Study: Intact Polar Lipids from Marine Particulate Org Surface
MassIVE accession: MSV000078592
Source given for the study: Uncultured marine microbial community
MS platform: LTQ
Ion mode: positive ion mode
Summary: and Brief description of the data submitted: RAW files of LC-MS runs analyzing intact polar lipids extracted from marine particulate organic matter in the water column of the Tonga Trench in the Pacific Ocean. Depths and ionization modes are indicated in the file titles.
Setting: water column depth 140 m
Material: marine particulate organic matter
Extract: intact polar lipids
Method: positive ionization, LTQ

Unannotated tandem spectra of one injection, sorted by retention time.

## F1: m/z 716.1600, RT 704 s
strong (>30%): 285.264 309.199 518.425 535.296 536.332
medium (5-30%): 283.134 310.219 517.423 519.450 537.265

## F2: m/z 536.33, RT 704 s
strong (>30%): 517.376 518.360
medium (5-30%): 283.173 309.285 426.329 443.504 444.425 461.379 462.360 519.351

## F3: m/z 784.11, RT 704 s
strong (>30%): 331.227 605.359 749.405
medium (5-30%): 239.209 255.158 257.060 333.307 513.313 587.401 766.518

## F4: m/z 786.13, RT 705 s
strong (>30%): 333.163 607.509
medium (5-30%): 305.190 331.169 335.177 497.414 515.364 589.538 606.527 751.326

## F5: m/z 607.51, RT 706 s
strong (>30%): 333.292 497.358 515.472 589.432
medium (5-30%): 241.145 257.189 259.303 331.185 335.260 533.406

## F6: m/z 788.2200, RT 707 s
strong (>30%): 333.232 334.305 607.403 608.441
medium (5-30%): 331.271 332.308 335.230 590.408 609.496 752.478

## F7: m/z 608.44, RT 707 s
strong (>30%): 239.275 241.205 331.250 333.268 334.297 515.357 516.481 534.465 589.668 590.406

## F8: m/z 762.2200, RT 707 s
strong (>30%): 335.240 583.425
medium (5-30%): 305.266 309.231 333.163 491.467 565.401 581.335 582.492 727.382

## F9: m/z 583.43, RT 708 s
strong (>30%): 473.424 491.434 565.456
medium (5-30%): 309.237 335.186 337.264 490.402 509.500 547.600 564.307

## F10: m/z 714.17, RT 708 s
strong (>30%): 517.417 534.639 535.375
medium (5-30%): 283.282 309.274 679.466 696.456
weak (<5%): 533.407 678.786 697.365

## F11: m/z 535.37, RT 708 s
strong (>30%): 516.457
medium (5-30%): 189.160 283.252 298.136 309.252 327.231 404.182 425.342 476.039 517.246

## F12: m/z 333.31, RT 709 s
strong (>30%): 161.049 241.158
medium (5-30%): 119.026 120.994 133.085 145.069 158.998 171.129 185.030 259.267
